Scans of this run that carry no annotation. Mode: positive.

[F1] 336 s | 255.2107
mz=81.0703 int=33
mz=93.0702 int=26
mz=95.0859 int=35
mz=105.0701 int=44
mz=119.0857 int=27
mz=131.0855 int=21
mz=145.1011 int=26
mz=159.1167 int=27
mz=173.1325 int=27
mz=175.1481 int=66
mz=176.1514 int=21
mz=185.1323 int=24
mz=199.1480 int=45
mz=255.2105 int=100

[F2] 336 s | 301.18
mz=81.0703 int=25
mz=93.0702 int=34
mz=95.0859 int=48
mz=105.0701 int=17
mz=107.0858 int=43
mz=109.1014 int=25
mz=119.0857 int=19
mz=121.1013 int=31
mz=135.1168 int=22
mz=139.0752 int=22
mz=145.1011 int=21
mz=149.1324 int=28
mz=153.0910 int=21
mz=191.1429 int=100

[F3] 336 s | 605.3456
mz=95.0859 int=2
mz=105.0703 int=3
mz=107.0858 int=2
mz=175.1486 int=2
mz=369.1670 int=90
mz=370.1705 int=11
mz=371.1826 int=3
mz=385.1598 int=4
mz=605.3447 int=100

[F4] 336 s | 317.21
mz=81.0703 int=43
mz=93.0701 int=33
mz=95.0859 int=49
mz=105.0700 int=32
mz=107.0858 int=38
mz=109.1014 int=40
mz=119.0856 int=42
mz=121.1011 int=41
mz=147.1166 int=42
mz=159.1166 int=31
mz=173.1325 int=66
mz=213.1635 int=72
mz=273.1846 int=85
mz=317.2101 int=100

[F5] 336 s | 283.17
mz=81.0340 int=25
mz=81.0704 int=34
mz=93.0702 int=21
mz=95.0859 int=24
mz=105.0702 int=23
mz=131.0855 int=21
mz=145.1011 int=30
mz=173.1324 int=21
mz=181.1014 int=20
mz=195.1167 int=24
mz=237.1634 int=31
mz=255.1740 int=54
mz=265.1584 int=32
mz=283.1692 int=100

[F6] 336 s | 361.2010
mz=79.0547 int=56
mz=81.0339 int=96
mz=93.0702 int=49
mz=95.0494 int=69
mz=105.0701 int=59
mz=107.0493 int=90
mz=107.0858 int=46
mz=121.0649 int=47
mz=145.1010 int=47
mz=147.1166 int=54
mz=161.1323 int=64
mz=173.1323 int=100
mz=255.1741 int=52
mz=361.2001 int=58

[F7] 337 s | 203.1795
mz=81.0704 int=29
mz=93.0703 int=14
mz=95.0859 int=50
mz=105.0702 int=33
mz=107.0858 int=32
mz=109.1014 int=43
mz=119.0857 int=33
mz=121.1013 int=25
mz=133.1012 int=35
mz=143.0855 int=11
mz=146.1045 int=15
mz=147.1168 int=80
mz=161.1325 int=21
mz=203.1794 int=100

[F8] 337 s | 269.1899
mz=81.0339 int=18
mz=81.0704 int=17
mz=95.0859 int=27
mz=105.0701 int=26
mz=119.0857 int=23
mz=121.0649 int=16
mz=145.1011 int=17
mz=147.1168 int=18
mz=171.0803 int=46
mz=175.1480 int=51
mz=199.1121 int=17
mz=213.1274 int=16
mz=227.1429 int=26
mz=269.1897 int=100

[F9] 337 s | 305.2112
mz=69.0705 int=33
mz=81.0340 int=78
mz=81.0704 int=40
mz=87.0445 int=34
mz=95.0495 int=74
mz=95.0859 int=56
mz=107.0857 int=35
mz=109.1014 int=36
mz=121.0649 int=44
mz=135.0804 int=100
mz=145.1010 int=33
mz=149.0960 int=75
mz=163.1118 int=37
mz=305.2103 int=65

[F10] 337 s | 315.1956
mz=79.0547 int=65
mz=81.0340 int=61
mz=93.0703 int=28
mz=95.0495 int=40
mz=107.0493 int=37
mz=107.0858 int=28
mz=139.0753 int=100
mz=151.0754 int=31
mz=189.1274 int=25
mz=237.1636 int=26
mz=255.1743 int=51
mz=265.1586 int=31
mz=283.1693 int=60
mz=315.1958 int=33

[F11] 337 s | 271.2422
mz=81.0704 int=26
mz=95.0859 int=29
mz=107.0858 int=21
mz=109.1015 int=28
mz=119.0857 int=20
mz=121.1014 int=34
mz=123.1170 int=21
mz=135.1169 int=24
mz=149.1325 int=20
mz=161.1324 int=26
mz=175.1482 int=29
mz=215.1794 int=32
mz=229.1949 int=23
mz=271.2419 int=100

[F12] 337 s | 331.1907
mz=81.0340 int=54
mz=95.0496 int=81
mz=95.0859 int=62
mz=105.0702 int=50
mz=107.0858 int=70
mz=109.1014 int=45
mz=145.1012 int=46
mz=147.1168 int=72
mz=163.1481 int=53
mz=239.1792 int=60
mz=257.1901 int=45
mz=267.1742 int=75
mz=285.1848 int=100
mz=286.1880 int=42

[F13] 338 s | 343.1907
mz=79.0547 int=64
mz=81.0340 int=44
mz=93.0702 int=31
mz=95.0495 int=23
mz=105.0702 int=24
mz=107.0494 int=100
mz=121.0648 int=23
mz=123.0442 int=31
mz=133.0649 int=33
mz=139.0754 int=43
mz=159.0806 int=24
mz=173.1324 int=24
mz=201.1273 int=36
mz=265.1584 int=24

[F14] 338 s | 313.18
mz=95.0496 int=15
mz=95.0858 int=15
mz=105.0701 int=15
mz=145.1012 int=14
mz=195.1168 int=15
mz=207.1170 int=15
mz=209.1321 int=18
mz=211.1116 int=15
mz=239.1794 int=30
mz=249.1635 int=35
mz=267.1742 int=100
mz=268.1777 int=16
mz=285.1841 int=20
mz=313.1799 int=44

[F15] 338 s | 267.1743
mz=95.0859 int=22
mz=129.0699 int=17
mz=131.0853 int=17
mz=155.0854 int=16
mz=157.1010 int=13
mz=161.0961 int=60
mz=169.1011 int=69
mz=183.1168 int=43
mz=197.1325 int=16
mz=207.1166 int=16
mz=211.1121 int=17
mz=239.1792 int=29
mz=249.1640 int=23
mz=267.1742 int=100

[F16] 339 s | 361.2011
mz=79.0546 int=54
mz=81.0339 int=100
mz=95.0495 int=63
mz=105.0700 int=56
mz=107.0494 int=81
mz=131.0856 int=39
mz=145.1010 int=52
mz=147.1167 int=56
mz=161.1323 int=71
mz=173.1324 int=99
mz=187.1479 int=46
mz=189.1270 int=40
mz=255.1738 int=54
mz=361.2003 int=84

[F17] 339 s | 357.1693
mz=79.0546 int=10
mz=81.0339 int=14
mz=95.0131 int=100
mz=107.0493 int=9
mz=123.0805 int=8
mz=139.0752 int=15
mz=145.1010 int=10
mz=159.1168 int=8
mz=169.1010 int=9
mz=173.0961 int=7
mz=187.1116 int=21
mz=197.0958 int=10
mz=215.1064 int=31
mz=247.1326 int=52

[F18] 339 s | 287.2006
mz=81.0703 int=64
mz=93.0702 int=87
mz=95.0858 int=100
mz=105.0701 int=60
mz=107.0858 int=96
mz=109.1013 int=47
mz=119.0856 int=45
mz=121.1012 int=80
mz=135.1167 int=48
mz=139.0752 int=56
mz=147.1166 int=77
mz=153.0907 int=49
mz=241.1948 int=92
mz=287.1997 int=65

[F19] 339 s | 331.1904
mz=81.0340 int=48
mz=81.0703 int=40
mz=93.0701 int=44
mz=95.0496 int=75
mz=95.0859 int=68
mz=105.0701 int=65
mz=107.0858 int=77
mz=119.0856 int=39
mz=145.1010 int=44
mz=147.1167 int=100
mz=239.1793 int=52
mz=267.1738 int=77
mz=285.1845 int=88
mz=313.1802 int=39

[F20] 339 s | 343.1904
mz=79.0547 int=72
mz=81.0339 int=48
mz=93.0703 int=35
mz=95.0495 int=24
mz=105.0701 int=28
mz=107.0494 int=100
mz=121.0650 int=23
mz=123.0441 int=31
mz=133.0647 int=29
mz=139.0752 int=41
mz=151.0751 int=24
mz=159.0804 int=25
mz=201.1272 int=30
mz=265.1584 int=22

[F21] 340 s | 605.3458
mz=369.1672 int=100
mz=370.1706 int=11
mz=385.1635 int=3
mz=605.3446 int=10

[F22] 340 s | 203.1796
mz=81.0703 int=32
mz=93.0702 int=14
mz=95.0859 int=63
mz=105.0701 int=31
mz=107.0858 int=35
mz=109.1013 int=49
mz=119.0857 int=29
mz=121.1012 int=24
mz=123.1169 int=12
mz=133.1012 int=37
mz=147.1167 int=73
mz=161.1324 int=22
mz=175.1480 int=10
mz=203.1793 int=100

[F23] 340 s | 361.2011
mz=79.0547 int=52
mz=81.0340 int=100
mz=93.0703 int=44
mz=95.0495 int=67
mz=105.0701 int=43
mz=107.0494 int=83
mz=121.0649 int=43
mz=123.0442 int=41
mz=147.1167 int=46
mz=161.1323 int=63
mz=173.1323 int=89
mz=189.1274 int=41
mz=255.1741 int=42
mz=361.2003 int=48

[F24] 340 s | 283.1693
mz=81.0339 int=35
mz=81.0703 int=28
mz=93.0702 int=16
mz=95.0494 int=17
mz=105.0701 int=29
mz=109.0650 int=19
mz=131.0855 int=16
mz=145.1010 int=24
mz=147.0803 int=18
mz=195.1167 int=21
mz=237.1637 int=23
mz=255.1740 int=42
mz=265.1585 int=36
mz=283.1692 int=100

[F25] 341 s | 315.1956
mz=79.0546 int=66
mz=81.0339 int=65
mz=93.0701 int=22
mz=95.0495 int=39
mz=107.0494 int=52
mz=109.0648 int=22
mz=135.0803 int=22
mz=139.0752 int=100
mz=151.0751 int=30
mz=189.1270 int=24
mz=255.1741 int=53
mz=265.1590 int=28
mz=283.1691 int=59
mz=315.1946 int=22

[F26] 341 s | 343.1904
mz=79.0547 int=66
mz=81.0340 int=46
mz=93.0703 int=37
mz=95.0495 int=26
mz=105.0702 int=33
mz=107.0494 int=100
mz=121.0650 int=23
mz=123.0443 int=32
mz=133.0650 int=36
mz=135.0805 int=23
mz=139.0753 int=35
mz=151.0753 int=23
mz=159.0803 int=28
mz=265.1587 int=24

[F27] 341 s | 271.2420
mz=81.0704 int=41
mz=93.0703 int=33
mz=95.0859 int=62
mz=105.0702 int=51
mz=107.0858 int=41
mz=109.1014 int=57
mz=119.0857 int=39
mz=121.1013 int=39
mz=135.1169 int=37
mz=147.1168 int=34
mz=159.1168 int=33
mz=161.1325 int=33
mz=215.1794 int=38
mz=271.2417 int=100

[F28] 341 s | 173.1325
mz=105.0702 int=4
mz=131.0855 int=100
mz=132.0888 int=8
mz=145.1012 int=12
mz=158.1090 int=3
mz=173.1324 int=60

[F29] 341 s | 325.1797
mz=79.0548 int=31
mz=81.0340 int=35
mz=93.0703 int=24
mz=105.0702 int=27
mz=107.0495 int=36
mz=121.0649 int=30
mz=147.0805 int=23
mz=151.0756 int=25
mz=159.0803 int=26
mz=173.0962 int=24
mz=187.1116 int=30
mz=265.1585 int=100
mz=293.1535 int=80
mz=325.1782 int=58

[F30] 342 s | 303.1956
mz=81.0704 int=58
mz=93.0704 int=66
mz=95.0859 int=100
mz=105.0703 int=51
mz=107.0859 int=59
mz=109.1015 int=65
mz=119.0857 int=56
mz=121.1014 int=82
mz=123.0806 int=45
mz=133.1012 int=45
mz=137.0961 int=82
mz=139.0754 int=65
mz=243.2107 int=59
mz=303.1953 int=50

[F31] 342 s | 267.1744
mz=81.0340 int=17
mz=95.0496 int=18
mz=95.0859 int=19
mz=105.0701 int=34
mz=131.0856 int=23
mz=157.1012 int=29
mz=169.1011 int=24
mz=173.1324 int=48
mz=183.1168 int=35
mz=197.1325 int=18
mz=207.1167 int=23
mz=211.1116 int=19
mz=249.1640 int=33
mz=267.1744 int=100

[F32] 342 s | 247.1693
mz=79.0548 int=20
mz=95.0859 int=15
mz=109.1014 int=14
mz=131.0855 int=29
mz=139.0754 int=17
mz=145.1012 int=33
mz=159.0804 int=39
mz=159.1168 int=24
mz=187.1121 int=15
mz=187.1480 int=82
mz=191.1067 int=20
mz=197.1322 int=15
mz=215.1429 int=100
mz=216.1463 int=14

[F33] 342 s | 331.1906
mz=81.0341 int=54
mz=93.0704 int=36
mz=95.0496 int=100
mz=95.0859 int=37
mz=105.0702 int=63
mz=107.0859 int=69
mz=119.0857 int=35
mz=133.1014 int=31
mz=145.1012 int=36
mz=147.1169 int=85
mz=163.1480 int=65
mz=175.1482 int=34
mz=267.1742 int=43
mz=285.1848 int=53

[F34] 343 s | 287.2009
mz=81.0704 int=73
mz=93.0703 int=79
mz=95.0495 int=43
mz=95.0859 int=100
mz=105.0702 int=72
mz=107.0858 int=100
mz=109.1015 int=73
mz=119.0857 int=59
mz=121.1014 int=98
mz=135.1169 int=63
mz=139.0755 int=60
mz=145.1013 int=52
mz=147.1169 int=46
mz=287.2002 int=61

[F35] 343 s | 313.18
mz=81.0339 int=20
mz=95.0494 int=49
mz=107.0493 int=21
mz=109.0650 int=17
mz=121.0649 int=35
mz=145.0645 int=17
mz=159.1168 int=22
mz=173.1320 int=17
mz=205.1221 int=37
mz=211.1114 int=38
mz=231.1378 int=27
mz=239.1429 int=23
mz=267.1739 int=100
mz=313.1795 int=97

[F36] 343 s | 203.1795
mz=81.0703 int=32
mz=93.0701 int=18
mz=95.0858 int=59
mz=105.0700 int=53
mz=107.0857 int=35
mz=109.1013 int=42
mz=119.0855 int=29
mz=121.1012 int=27
mz=123.1168 int=10
mz=133.1010 int=39
mz=147.1166 int=72
mz=161.1321 int=23
mz=175.1479 int=15
mz=203.1791 int=100

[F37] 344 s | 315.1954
mz=79.0546 int=70
mz=81.0339 int=81
mz=93.0700 int=36
mz=95.0494 int=77
mz=95.0857 int=40
mz=107.0492 int=54
mz=107.0857 int=54
mz=121.1011 int=41
mz=139.0751 int=100
mz=175.1479 int=37
mz=255.1738 int=65
mz=269.1896 int=38
mz=283.1682 int=64
mz=315.1937 int=55

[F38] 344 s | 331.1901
mz=81.0339 int=46
mz=95.0494 int=100
mz=95.0857 int=23
mz=105.0700 int=31
mz=107.0856 int=35
mz=121.0648 int=28
mz=145.1009 int=22
mz=147.1166 int=30
mz=163.1478 int=75
mz=175.1479 int=37
mz=239.1790 int=23
mz=257.1892 int=22
mz=267.1738 int=35
mz=285.1842 int=30

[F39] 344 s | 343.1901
mz=79.0546 int=58
mz=81.0339 int=42
mz=93.0701 int=35
mz=95.0493 int=27
mz=105.0701 int=36
mz=107.0492 int=100
mz=119.0856 int=23
mz=123.0441 int=32
mz=133.0647 int=28
mz=135.0804 int=25
mz=139.0751 int=37
mz=151.0750 int=25
mz=159.0803 int=25
mz=201.1269 int=46

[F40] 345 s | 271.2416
mz=81.0703 int=27
mz=95.0858 int=41
mz=105.0700 int=22
mz=107.0857 int=22
mz=109.1013 int=35
mz=119.0855 int=24
mz=121.1011 int=23
mz=159.1165 int=23
mz=161.1322 int=29
mz=173.1322 int=22
mz=175.1478 int=24
mz=201.1633 int=30
mz=215.1789 int=42
mz=271.2416 int=100

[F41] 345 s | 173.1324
mz=105.0700 int=2
mz=117.0698 int=2
mz=119.0855 int=3
mz=129.0698 int=1
mz=131.0854 int=39
mz=132.0888 int=3
mz=143.0847 int=1
mz=144.0932 int=2
mz=145.1010 int=15
mz=155.0857 int=1
mz=158.0725 int=1
mz=158.1088 int=9
mz=171.1167 int=2
mz=173.1322 int=100

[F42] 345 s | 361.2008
mz=79.0547 int=45
mz=81.0339 int=87
mz=93.0702 int=47
mz=95.0494 int=65
mz=105.0700 int=57
mz=107.0492 int=67
mz=145.1007 int=39
mz=147.1167 int=45
mz=161.1322 int=62
mz=173.1321 int=100
mz=189.1273 int=41
mz=255.1738 int=45
mz=265.1588 int=43
mz=361.1992 int=72

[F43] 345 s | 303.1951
mz=81.0703 int=79
mz=93.0701 int=58
mz=95.0857 int=96
mz=105.0700 int=60
mz=107.0856 int=100
mz=109.1012 int=67
mz=119.0855 int=85
mz=121.1010 int=99
mz=133.1011 int=62
mz=135.0803 int=58
mz=189.1634 int=57
mz=239.1789 int=80
mz=257.1895 int=58
mz=303.1946 int=62

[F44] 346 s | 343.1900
mz=79.0547 int=78
mz=81.0339 int=52
mz=93.0702 int=48
mz=95.0858 int=37
mz=105.0701 int=48
mz=107.0493 int=100
mz=107.0857 int=38
mz=119.0856 int=44
mz=121.0648 int=34
mz=139.0752 int=54
mz=173.1322 int=49
mz=175.1479 int=74
mz=201.1273 int=61
mz=221.1532 int=55

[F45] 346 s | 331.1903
mz=81.0339 int=46
mz=81.0703 int=33
mz=95.0494 int=100
mz=95.0858 int=50
mz=105.0700 int=56
mz=107.0858 int=69
mz=119.0855 int=42
mz=121.1011 int=33
mz=133.1009 int=31
mz=147.1165 int=35
mz=163.1478 int=64
mz=175.1484 int=32
mz=267.1739 int=38
mz=285.1850 int=34

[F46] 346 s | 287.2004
mz=81.0703 int=59
mz=93.0702 int=69
mz=95.0858 int=96
mz=105.0701 int=66
mz=107.0857 int=96
mz=109.1013 int=68
mz=119.0856 int=54
mz=121.1012 int=100
mz=133.1011 int=41
mz=135.1167 int=55
mz=139.0752 int=49
mz=145.1010 int=44
mz=153.0908 int=40
mz=287.1996 int=43

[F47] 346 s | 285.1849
mz=93.0702 int=14
mz=95.0858 int=19
mz=105.0701 int=100
mz=107.0857 int=15
mz=119.0856 int=27
mz=131.0855 int=13
mz=133.1011 int=15
mz=145.1010 int=16
mz=171.1165 int=14
mz=181.0492 int=16
mz=183.1166 int=14
mz=239.1790 int=16
mz=267.1740 int=15
mz=285.1845 int=21

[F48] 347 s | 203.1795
mz=69.0704 int=12
mz=81.0703 int=23
mz=93.0702 int=11
mz=95.0858 int=53
mz=105.0701 int=44
mz=107.0857 int=23
mz=109.1013 int=37
mz=119.0856 int=29
mz=121.1011 int=25
mz=133.1010 int=34
mz=147.1166 int=100
mz=161.1322 int=23
mz=175.1479 int=12
mz=203.1791 int=95

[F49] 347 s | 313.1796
mz=95.0494 int=11
mz=95.0857 int=8
mz=105.0700 int=14
mz=121.0649 int=9
mz=159.1166 int=12
mz=173.1322 int=15
mz=199.1478 int=16
mz=211.1112 int=16
mz=225.1277 int=10
mz=239.1423 int=9
mz=245.1534 int=10
mz=267.1739 int=100
mz=268.1777 int=14
mz=313.1794 int=70

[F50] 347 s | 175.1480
mz=69.0704 int=4
mz=81.0703 int=9
mz=91.0545 int=6
mz=93.0702 int=3
mz=95.0858 int=8
mz=105.0701 int=22
mz=107.0857 int=5
mz=119.0856 int=62
mz=120.0889 int=4
mz=131.0852 int=2
mz=133.1011 int=100
mz=134.1043 int=7
mz=147.1167 int=15
mz=175.1479 int=83

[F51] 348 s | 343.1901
mz=79.0546 int=69
mz=81.0338 int=37
mz=93.0702 int=37
mz=95.0130 int=44
mz=95.0859 int=38
mz=105.0700 int=37
mz=107.0493 int=100
mz=107.0857 int=32
mz=119.0855 int=31
mz=139.0753 int=60
mz=173.1324 int=54
mz=175.1479 int=35
mz=201.1271 int=91
mz=221.1536 int=36

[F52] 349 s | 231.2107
mz=81.0704 int=32
mz=95.0859 int=52
mz=105.0702 int=26
mz=107.0858 int=35
mz=109.1014 int=49
mz=121.1014 int=48
mz=123.1170 int=48
mz=133.1012 int=36
mz=135.1168 int=52
mz=149.1324 int=26
mz=161.1324 int=79
mz=175.1481 int=100
mz=189.1637 int=32
mz=231.2106 int=94

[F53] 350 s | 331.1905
mz=81.0340 int=52
mz=93.0704 int=33
mz=95.0496 int=100
mz=95.0860 int=42
mz=105.0703 int=48
mz=107.0860 int=55
mz=109.1016 int=33
mz=121.0651 int=58
mz=163.1481 int=61
mz=173.1325 int=36
mz=175.1483 int=34
mz=267.1749 int=56
mz=285.1855 int=54
mz=313.1801 int=48

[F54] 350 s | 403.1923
mz=102.9828 int=100
mz=245.0478 int=5
mz=323.1996 int=7
mz=403.1918 int=72

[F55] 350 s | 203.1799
mz=69.0705 int=13
mz=81.0705 int=26
mz=91.0547 int=12
mz=95.0860 int=45
mz=105.0703 int=70
mz=107.0859 int=22
mz=109.1015 int=43
mz=119.0858 int=39
mz=121.1015 int=22
mz=133.1013 int=45
mz=147.1169 int=100
mz=161.1326 int=35
mz=175.1483 int=18
mz=203.1796 int=82

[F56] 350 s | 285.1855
mz=69.0705 int=12
mz=95.0496 int=16
mz=95.0860 int=13
mz=105.0703 int=100
mz=107.0860 int=11
mz=119.0858 int=22
mz=135.0807 int=12
mz=145.1013 int=13
mz=183.1170 int=13
mz=197.1327 int=11
mz=229.1226 int=11
mz=239.1796 int=18
mz=267.1745 int=25
mz=285.1850 int=43

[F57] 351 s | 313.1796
mz=81.0339 int=14
mz=95.0494 int=20
mz=95.0858 int=13
mz=105.0701 int=20
mz=121.0648 int=27
mz=159.1167 int=17
mz=173.1323 int=32
mz=199.1480 int=21
mz=211.1118 int=22
mz=225.1272 int=17
mz=245.1537 int=16
mz=267.1740 int=100
mz=268.1776 int=14
mz=313.1791 int=77

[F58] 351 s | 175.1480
mz=69.0705 int=3
mz=81.0704 int=9
mz=91.0546 int=5
mz=93.0704 int=3
mz=95.0860 int=8
mz=105.0702 int=28
mz=107.0859 int=5
mz=119.0857 int=63
mz=120.0887 int=4
mz=131.0854 int=2
mz=133.1013 int=100
mz=134.1046 int=7
mz=147.1169 int=15
mz=175.1482 int=83

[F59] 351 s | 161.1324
mz=55.0549 int=2
mz=67.0549 int=2
mz=69.0705 int=4
mz=79.0549 int=3
mz=81.0704 int=10
mz=91.0547 int=13
mz=93.0703 int=5
mz=105.0702 int=100
mz=106.0736 int=7
mz=119.0857 int=71
mz=119.9572 int=6
mz=120.0888 int=5
mz=133.1012 int=25
mz=161.1325 int=88

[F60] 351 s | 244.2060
mz=81.0704 int=12
mz=84.0813 int=12
mz=91.0546 int=14
mz=95.0859 int=11
mz=98.0968 int=10
mz=105.0702 int=19
mz=110.0967 int=27
mz=121.1014 int=18
mz=131.0857 int=10
mz=145.1013 int=14
mz=147.1168 int=46
mz=162.1274 int=13
mz=187.1483 int=14
mz=244.2059 int=100

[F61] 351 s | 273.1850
mz=81.0340 int=66
mz=81.0703 int=22
mz=93.0703 int=22
mz=95.0495 int=82
mz=95.0859 int=37
mz=119.0856 int=23
mz=121.1012 int=34
mz=123.0805 int=59
mz=133.1011 int=26
mz=137.0961 int=100
mz=161.1323 int=25
mz=173.1325 int=38
mz=255.1740 int=33
mz=273.1850 int=44

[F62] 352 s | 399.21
mz=57.0704 int=3
mz=71.0860 int=3
mz=85.1016 int=2
mz=95.0859 int=3
mz=109.1014 int=3
mz=296.2946 int=100
mz=297.2981 int=12
mz=355.2242 int=13
mz=399.2137 int=13

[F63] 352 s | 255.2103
mz=81.0703 int=24
mz=95.0858 int=29
mz=105.0701 int=32
mz=107.0857 int=19
mz=119.0856 int=26
mz=131.0855 int=17
mz=145.1011 int=23
mz=159.1167 int=23
mz=161.1323 int=18
mz=173.1324 int=18
mz=175.1480 int=21
mz=185.1323 int=19
mz=199.1480 int=42
mz=255.2104 int=100

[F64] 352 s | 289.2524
mz=69.0705 int=44
mz=81.0704 int=50
mz=95.0859 int=47
mz=105.0702 int=27
mz=107.0859 int=69
mz=109.1015 int=52
mz=119.0857 int=46
mz=121.1014 int=41
mz=123.1171 int=25
mz=133.1013 int=30
mz=147.1168 int=56
mz=161.1325 int=100
mz=175.1482 int=27
mz=179.1431 int=61

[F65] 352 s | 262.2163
mz=81.0704 int=3
mz=95.0859 int=5
mz=105.0703 int=2
mz=107.0859 int=3
mz=119.0857 int=2
mz=121.1012 int=3
mz=133.1013 int=3
mz=145.1010 int=3
mz=147.1170 int=5
mz=187.1483 int=4
mz=203.1796 int=5
mz=244.2060 int=66
mz=245.2095 int=9
mz=262.2166 int=100

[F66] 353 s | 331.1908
mz=81.0703 int=48
mz=93.0702 int=48
mz=95.0496 int=37
mz=95.0859 int=66
mz=105.0701 int=100
mz=107.0859 int=99
mz=119.0856 int=57
mz=121.1013 int=52
mz=133.1014 int=52
mz=145.1012 int=48
mz=147.1167 int=40
mz=161.1322 int=45
mz=189.1275 int=54
mz=239.1790 int=41

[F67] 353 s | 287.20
mz=81.0704 int=61
mz=93.0702 int=77
mz=95.0859 int=100
mz=105.0702 int=94
mz=106.0735 int=47
mz=107.0858 int=93
mz=109.1015 int=72
mz=119.0857 int=48
mz=121.1013 int=97
mz=135.1168 int=59
mz=139.0752 int=46
mz=145.1012 int=49
mz=159.1167 int=46
mz=269.2263 int=74

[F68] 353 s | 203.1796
mz=69.0704 int=13
mz=81.0703 int=24
mz=93.0702 int=13
mz=95.0858 int=55
mz=105.0701 int=53
mz=107.0858 int=27
mz=109.1014 int=41
mz=119.0856 int=35
mz=121.1012 int=20
mz=133.1011 int=43
mz=147.1167 int=98
mz=161.1324 int=29
mz=175.1479 int=15
mz=203.1793 int=100

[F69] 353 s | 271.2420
mz=81.0704 int=23
mz=95.0859 int=41
mz=109.1014 int=38
mz=119.0856 int=28
mz=121.1012 int=25
mz=145.1011 int=22
mz=147.1167 int=29
mz=159.1167 int=27
mz=161.1324 int=32
mz=175.1480 int=29
mz=187.1480 int=22
mz=201.1638 int=34
mz=215.1792 int=32
mz=271.2417 int=100

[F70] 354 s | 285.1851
mz=95.0859 int=10
mz=105.0702 int=100
mz=111.0807 int=14
mz=119.0857 int=15
mz=131.0855 int=11
mz=145.1010 int=15
mz=157.1010 int=9
mz=169.1010 int=9
mz=171.1167 int=9
mz=183.1167 int=11
mz=227.1792 int=10
mz=239.1792 int=10
mz=267.2110 int=9
mz=285.1852 int=9

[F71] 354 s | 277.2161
mz=67.0548 int=28
mz=69.0704 int=21
mz=79.0547 int=49
mz=81.0703 int=42
mz=93.0702 int=100
mz=95.0858 int=32
mz=105.0701 int=19
mz=107.0857 int=62
mz=119.0856 int=17
mz=121.1012 int=39
mz=135.1167 int=40
mz=149.1323 int=20
mz=161.1324 int=18
mz=277.2157 int=20

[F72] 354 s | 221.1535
mz=69.0704 int=3
mz=81.0703 int=4
mz=95.0858 int=6
mz=105.0701 int=7
mz=107.0857 int=4
mz=119.0856 int=29
mz=120.0890 int=3
mz=121.1012 int=3
mz=133.1011 int=18
mz=135.1167 int=3
mz=147.1167 int=13
mz=175.1479 int=100
mz=176.1513 int=12
mz=221.1532 int=7

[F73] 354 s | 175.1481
mz=69.0705 int=5
mz=81.0703 int=11
mz=91.0545 int=6
mz=93.0703 int=4
mz=95.0859 int=10
mz=105.0702 int=30
mz=107.0859 int=6
mz=119.0857 int=67
mz=120.0889 int=5
mz=131.0856 int=3
mz=133.1012 int=59
mz=134.1044 int=4
mz=147.1168 int=30
mz=175.1481 int=100

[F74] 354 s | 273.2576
mz=69.0705 int=40
mz=81.0703 int=39
mz=95.0859 int=73
mz=107.0857 int=43
mz=109.1014 int=59
mz=121.1012 int=41
mz=123.1169 int=43
mz=135.1167 int=42
mz=149.1323 int=73
mz=163.1480 int=100
mz=177.1636 int=34
mz=203.1793 int=26
mz=217.1949 int=25
mz=273.2573 int=48

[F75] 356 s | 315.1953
mz=81.0338 int=15
mz=95.0496 int=19
mz=119.0856 int=17
mz=175.1479 int=44
mz=181.1015 int=15
mz=195.1165 int=23
mz=209.1329 int=16
mz=221.1534 int=33
mz=241.1945 int=17
mz=251.1793 int=56
mz=269.1897 int=100
mz=270.1931 int=15
mz=297.1853 int=14
mz=315.1953 int=92

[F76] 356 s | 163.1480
mz=69.0705 int=19
mz=72.9377 int=5
mz=79.0548 int=5
mz=81.0703 int=20
mz=83.0859 int=4
mz=84.9601 int=4
mz=93.0702 int=24
mz=95.0859 int=16
mz=107.0858 int=65
mz=113.9638 int=21
mz=121.1013 int=22
mz=131.9742 int=5
mz=135.1167 int=12
mz=163.1480 int=100

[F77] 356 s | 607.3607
mz=311.1980 int=2
mz=355.1877 int=7
mz=369.1669 int=100
mz=370.1702 int=13
mz=371.1823 int=3
mz=607.3608 int=18

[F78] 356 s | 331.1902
mz=81.0704 int=35
mz=93.0703 int=39
mz=95.0495 int=57
mz=95.0858 int=62
mz=105.0701 int=80
mz=107.0857 int=77
mz=119.0855 int=43
mz=121.1013 int=45
mz=133.1011 int=37
mz=145.1012 int=43
mz=147.1165 int=41
mz=267.1741 int=38
mz=285.1848 int=100
mz=331.1920 int=36

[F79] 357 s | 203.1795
mz=69.0705 int=17
mz=81.0704 int=32
mz=95.0859 int=49
mz=105.0702 int=60
mz=107.0857 int=26
mz=109.1014 int=48
mz=119.0857 int=45
mz=121.1014 int=22
mz=123.1169 int=12
mz=133.1012 int=45
mz=147.1168 int=98
mz=161.1325 int=33
mz=175.1478 int=12
mz=203.1794 int=100

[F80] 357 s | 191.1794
mz=69.0705 int=25
mz=81.0704 int=11
mz=83.0860 int=18
mz=93.0703 int=19
mz=95.0859 int=69
mz=97.1015 int=10
mz=107.0858 int=43
mz=109.1014 int=55
mz=121.1013 int=63
mz=123.1169 int=7
mz=135.1168 int=87
mz=136.1202 int=7
mz=149.1324 int=39
mz=191.1794 int=100

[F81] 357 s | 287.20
mz=81.0703 int=43
mz=93.0702 int=69
mz=95.0859 int=77
mz=105.0701 int=51
mz=107.0858 int=73
mz=109.1014 int=53
mz=119.0857 int=35
mz=121.1013 int=100
mz=135.1168 int=53
mz=139.0753 int=61
mz=153.0909 int=45
mz=229.1951 int=52
mz=243.2107 int=39
mz=269.2259 int=55

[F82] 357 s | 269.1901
mz=81.0703 int=9
mz=95.0859 int=9
mz=105.0702 int=15
mz=119.0857 int=14
mz=145.1011 int=9
mz=159.1168 int=9
mz=185.1324 int=13
mz=199.1479 int=12
mz=213.1275 int=13
mz=213.1631 int=15
mz=241.1950 int=100
mz=242.1982 int=15
mz=251.1793 int=25
mz=269.1898 int=42

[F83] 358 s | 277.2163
mz=55.0550 int=34
mz=67.0548 int=78
mz=69.0705 int=65
mz=79.0547 int=66
mz=81.0340 int=71
mz=81.0704 int=83
mz=93.0703 int=100
mz=95.0495 int=61
mz=95.0859 int=43
mz=105.0702 int=36
mz=107.0858 int=68
mz=133.1012 int=34
mz=151.1116 int=35
mz=277.2160 int=48

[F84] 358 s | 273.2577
mz=69.0705 int=40
mz=81.0704 int=50
mz=95.0859 int=78
mz=107.0859 int=48
mz=109.1015 int=68
mz=121.1014 int=55
mz=123.1170 int=47
mz=135.1170 int=40
mz=149.1326 int=79
mz=163.1481 int=100
mz=177.1639 int=31
mz=203.1793 int=25
mz=217.1952 int=27
mz=273.2574 int=49

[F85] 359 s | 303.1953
mz=81.0703 int=72
mz=93.0702 int=64
mz=95.0858 int=86
mz=105.0701 int=96
mz=107.0857 int=68
mz=109.1013 int=67
mz=119.0856 int=75
mz=121.1013 int=100
mz=133.1012 int=54
mz=135.1169 int=38
mz=145.1013 int=44
mz=147.1169 int=50
mz=149.1323 int=45
mz=189.1637 int=69

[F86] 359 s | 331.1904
mz=79.0547 int=37
mz=81.0704 int=44
mz=93.0702 int=55
mz=95.0494 int=43
mz=95.0858 int=63
mz=105.0700 int=100
mz=107.0858 int=90
mz=109.1014 int=37
mz=119.0856 int=58
mz=121.1012 int=58
mz=133.1010 int=42
mz=145.1010 int=48
mz=147.1167 int=34
mz=285.1849 int=48

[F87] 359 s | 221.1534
mz=69.0704 int=3
mz=81.0703 int=5
mz=93.0702 int=3
mz=95.0858 int=6
mz=105.0701 int=6
mz=107.0857 int=4
mz=119.0856 int=29
mz=121.1012 int=3
mz=133.1011 int=18
mz=135.1169 int=3
mz=147.1166 int=14
mz=175.1479 int=100
mz=176.1513 int=12
mz=221.1534 int=6

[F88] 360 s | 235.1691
mz=79.0546 int=52
mz=107.0493 int=39
mz=109.0649 int=11
mz=119.0855 int=25
mz=133.1010 int=13
mz=139.0751 int=100
mz=147.0802 int=11
mz=151.0751 int=35
mz=161.0957 int=8
mz=175.1478 int=45
mz=185.1322 int=15
mz=203.1427 int=72
mz=204.1461 int=9
mz=235.1690 int=13

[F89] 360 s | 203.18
mz=69.0704 int=14
mz=81.0704 int=42
mz=93.0703 int=11
mz=95.0859 int=42
mz=105.0702 int=54
mz=107.0858 int=19
mz=109.1014 int=36
mz=119.0857 int=43
mz=121.1013 int=19
mz=133.1012 int=43
mz=147.1168 int=100
mz=161.1324 int=25
mz=175.1480 int=12
mz=203.1794 int=79

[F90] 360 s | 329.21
mz=79.0548 int=33
mz=81.0340 int=37
mz=81.0704 int=28
mz=95.0495 int=100
mz=97.0652 int=82
mz=107.0494 int=25
mz=107.0858 int=32
mz=109.0650 int=41
mz=125.0598 int=25
mz=139.0753 int=61
mz=161.0960 int=28
mz=251.1794 int=25
mz=269.1898 int=44
mz=329.2106 int=31

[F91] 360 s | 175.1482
mz=69.0705 int=4
mz=81.0704 int=11
mz=91.0546 int=4
mz=93.0702 int=4
mz=95.0859 int=10
mz=105.0702 int=25
mz=107.0858 int=6
mz=119.0857 int=69
mz=120.0889 int=5
mz=133.1012 int=52
mz=134.1043 int=4
mz=147.1168 int=30
mz=161.1324 int=3
mz=175.1481 int=100

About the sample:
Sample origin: Euphorbiaceae
Instrument: Q-Exactive Plus
Preparation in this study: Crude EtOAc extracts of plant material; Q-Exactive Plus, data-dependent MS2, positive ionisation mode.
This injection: extract: ethyl acetate; method: Q-Exactive Plus, ddMS2, positive mode; material: plant crude extract; setting: New Caledonia
Dataset: New Caledonian Euphorbiaceae part1
Repository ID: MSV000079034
